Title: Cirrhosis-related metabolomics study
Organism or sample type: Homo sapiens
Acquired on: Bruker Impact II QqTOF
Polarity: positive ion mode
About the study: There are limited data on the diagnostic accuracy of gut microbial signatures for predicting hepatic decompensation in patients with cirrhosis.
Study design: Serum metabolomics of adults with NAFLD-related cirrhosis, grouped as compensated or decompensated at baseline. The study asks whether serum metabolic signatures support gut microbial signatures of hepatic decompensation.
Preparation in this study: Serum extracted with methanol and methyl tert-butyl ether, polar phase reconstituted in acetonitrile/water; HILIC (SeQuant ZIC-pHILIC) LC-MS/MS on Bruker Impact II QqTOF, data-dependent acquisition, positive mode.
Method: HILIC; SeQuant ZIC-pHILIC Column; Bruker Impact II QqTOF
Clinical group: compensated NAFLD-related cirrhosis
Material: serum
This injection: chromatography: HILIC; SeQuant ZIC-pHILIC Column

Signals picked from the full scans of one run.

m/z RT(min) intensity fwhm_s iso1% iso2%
940.643 2.05 3.0e3 18 - -
549.054 2.05 3.0e3 12 93 -
617.100 2.05 2.9e3 21 - -
888.615 2.05 2.8e3 18 - -
573.737 2.05 2.8e3 18 - -
648.451 2.10 1.4e4 18 35 -
516.369 2.10 1.3e4 18 25 -
692.480 2.10 1.2e4 24 38 -
736.506 2.10 9.5e3 21 44 -
279.233 2.10 8.4e3 30 - -
780.534 2.10 7.3e3 18 51 -
303.232 2.10 6.4e3 18 - -
494.344 2.10 5.4e3 24 - -
838.575 2.10 5.4e3 27 62 -
443.310 2.10 4.8e3 24 - -
538.373 2.10 4.8e3 15 47 -
824.560 2.10 4.5e3 24 56 -
450.318 2.10 4.5e3 21 - -
656.457 2.10 4.4e3 24 - -
627.105 2.10 4.1e3 24 91 -
675.805 2.10 3.7e3 26 92 -
487.338 2.10 3.7e3 30 - -
661.129 2.10 3.6e3 21 - -
704.826 2.10 3.6e3 12 93 -
607.759 2.10 3.5e3 18 - -
631.776 2.10 3.4e3 12 97 -
646.785 2.10 3.4e3 15 78 -
665.800 2.10 3.3e3 18 100 -
685.147 2.10 3.1e3 18 130 -
699.822 2.10 3.1e3 15 106 -
617.764 2.10 3.1e3 24 - -
671.133 2.10 3.0e3 24 137 -
593.083 2.10 3.0e3 18 106 -
651.123 2.10 2.8e3 18 - -
546.384 2.15 1.6e4 18 28 -
590.411 2.15 1.5e4 18 32 17
502.358 2.15 1.5e4 18 32 -
445.280 2.15 1.4e4 24 29 -
458.332 2.15 1.3e4 18 24 -
634.437 2.15 1.3e4 18 36 26
678.465 2.15 1.0e4 21 40 -
414.306 2.15 9.3e3 18 - -
722.493 2.15 6.9e3 27 46 -
309.228 2.15 6.8e3 15 - -
766.522 2.15 4.9e3 21 62 -
370.279 2.15 4.8e3 18 - -
724.503 2.15 4.4e3 27 73 -
622.434 2.15 4.4e3 24 - -
219.122 2.15 4.0e3 15 - -
733.844 2.15 3.8e3 21 - -
787.550 2.15 3.8e3 30 - -
709.827 2.15 3.7e3 21 80 -
738.514 2.15 3.6e3 27 - -
752.507 2.15 3.3e3 21 - -
651.787 2.15 3.3e3 24 - -
539.431 2.15 3.3e3 36 - -
695.150 2.15 3.2e3 27 116 -
729.174 2.15 3.2e3 18 132 -
753.525 2.15 3.1e3 29 - -
810.550 2.15 3.1e3 21 - -
739.181 2.15 3.1e3 21 106 -
777.871 2.15 3.1e3 18 80 -
690.813 2.15 2.9e3 24 - -
763.199 2.15 2.9e3 21 - -
743.850 2.15 2.9e3 18 110 -
748.856 2.15 2.8e3 33 87 -
462.307 2.20 2.3e4 21 27 -
444.317 2.20 2.0e4 18 21 -
488.343 2.20 1.7e4 18 28 -
400.291 2.20 1.7e4 15 24 -
532.369 2.20 1.4e4 18 32 17
251.185 2.20 1.4e4 15 - -
228.195 2.20 1.4e4 24 - -
576.395 2.20 1.2e4 18 33 -
356.266 2.20 1.0e4 15 - -
620.423 2.20 9.0e3 21 38 -
664.449 2.20 7.4e3 24 - -
339.239 2.20 5.3e3 12 - -
708.481 2.20 4.6e3 27 - -
758.526 2.20 4.1e3 24 - -
431.265 2.20 4.1e3 21 - -
714.497 2.20 4.0e3 24 65 -
327.234 2.20 4.0e3 24 - -
465.322 2.20 3.7e3 21 - -
782.543 2.20 3.2e3 24 74 -
831.579 2.20 2.9e3 30 - -
434.276 2.25 1.6e4 21 30 -
474.328 2.25 1.3e4 18 24 -
518.353 2.25 9.8e3 18 33 -
417.249 2.25 8.3e3 21 - -
562.379 2.25 7.4e3 18 - -
606.408 2.25 5.6e3 21 38 -
500.348 2.25 5.0e3 12 - -
448.291 2.25 4.9e3 21 - -
650.436 2.25 4.2e3 18 - -
456.320 2.25 3.6e3 21 - -
802.559 2.25 3.0e3 33 - -
386.276 2.30 2.0e4 18 18 -
430.301 2.30 1.8e4 18 26 -
325.219 2.30 1.7e4 18 30 -
342.250 2.30 1.7e4 18 - -
281.196 2.30 1.4e4 15 - -
420.260 2.30 1.4e4 21 25 -
403.234 2.30 1.1e4 21 27 -
337.238 2.30 9.0e3 18 - -
319.228 2.30 7.0e3 24 - -
317.212 2.30 5.9e3 24 - -
343.227 2.30 4.3e3 15 - -
214.179 2.30 3.3e3 21 - -
753.857 2.30 2.8e3 18 86 -
657.459 2.30 2.8e3 30 - -
335.223 2.35 1.3e4 18 26 -
301.217 2.35 1.2e4 18 27 -
237.169 2.35 1.2e4 15 - -
460.312 2.35 8.4e3 18 27 -
504.338 2.35 6.6e3 15 - -
442.303 2.35 5.0e3 18 - -
548.366 2.35 4.4e3 15 - -
299.202 2.35 4.4e3 15 - -
398.276 2.35 4.0e3 18 - -
715.501 2.35 3.6e3 36 - -
359.223 2.35 3.6e3 18 - -
592.392 2.35 2.8e3 18 - -
219.137 2.35 2.8e3 15 - -
372.260 2.40 1.5e4 15 18 -
328.234 2.40 1.4e4 15 - -
406.244 2.40 1.2e4 18 21 -
416.286 2.40 1.2e4 18 22 -
389.218 2.40 1.0e4 21 - -
311.208 2.40 8.8e3 15 - -
574.383 2.40 8.4e3 15 31 -
618.411 2.40 8.1e3 12 - -
662.437 2.40 6.9e3 12 - -
530.356 2.40 6.8e3 15 - -
706.461 2.40 5.6e3 12 - -
257.175 2.40 4.2e3 24 - -
227.127 2.40 4.1e3 15 - -
750.492 2.40 3.9e3 18 - -
730.510 2.40 3.1e3 60 - -
686.480 2.40 2.9e3 39 - -
794.518 2.40 2.8e3 15 - -
267.181 2.45 2.0e4 18 - -
223.154 2.45 1.7e4 15 14 -
193.142 2.45 1.1e4 15 - -
247.154 2.45 1.1e4 15 - -
560.366 2.45 8.1e3 15 31 -
472.313 2.45 8.1e3 15 - -
392.229 2.45 7.5e3 15 29 -
229.143 2.45 7.2e3 27 - -
604.393 2.45 7.0e3 15 28 -
375.204 2.45 6.1e3 15 - -
284.208 2.45 5.2e3 15 - -
692.446 2.45 4.1e3 21 - -
191.105 2.45 3.3e3 15 - -
155.106 2.45 3.1e3 33 - -
165.090 2.45 3.0e3 24 - -
516.339 2.50 8.0e3 15 41 -
428.287 2.50 5.8e3 18 - -
402.270 2.50 5.5e3 15 - -
446.294 2.50 4.1e3 21 - -
172.132 2.50 3.2e3 18 - -
233.138 2.55 2.1e4 15 - -
458.297 2.55 1.0e4 15 - -
215.127 2.55 9.4e3 15 - -
502.323 2.55 8.9e3 9 - -
414.271 2.55 8.3e3 12 - -
314.218 2.55 7.8e3 15 - -
564.359 2.55 6.7e3 21 33 -
546.350 2.55 6.4e3 15 - -
358.244 2.55 6.1e3 18 - -
370.246 2.55 5.9e3 12 - -
608.386 2.55 5.5e3 18 - -
590.377 2.55 5.1e3 15 - -
378.213 2.55 5.0e3 15 - -
297.192 2.55 4.9e3 15 - -
634.403 2.55 4.4e3 15 - -
361.186 2.55 3.8e3 15 - -
696.439 2.55 3.6e3 18 - -
678.429 2.55 3.2e3 15 - -
250.165 2.55 3.2e3 12 - -
253.165 2.60 1.6e4 15 - -
476.307 2.60 1.2e4 18 26 -
520.334 2.60 9.9e3 18 27 -
488.307 2.60 5.4e3 15 - -
204.122 2.60 4.3e3 12 - -
652.412 2.60 4.3e3 21 - -
461.276 2.60 4.2e3 21 - -
904.594 2.60 3.9e3 47 61 -
532.335 2.60 3.8e3 15 - -
576.360 2.60 3.5e3 12 - -
110.060 2.60 3.0e3 36 - -
213.112 2.60 2.8e3 18 - -
195.087 2.65 2.4e4 15 10 -
209.138 2.65 2.2e4 15 10 8
423.170 2.65 1.7e4 27 29 40
432.280 2.65 1.2e4 18 26 -
388.256 2.65 1.2e4 15 23 -
179.127 2.65 9.3e3 15 - -
216.159 2.65 7.2e3 15 - -
400.255 2.65 7.0e3 15 29 -
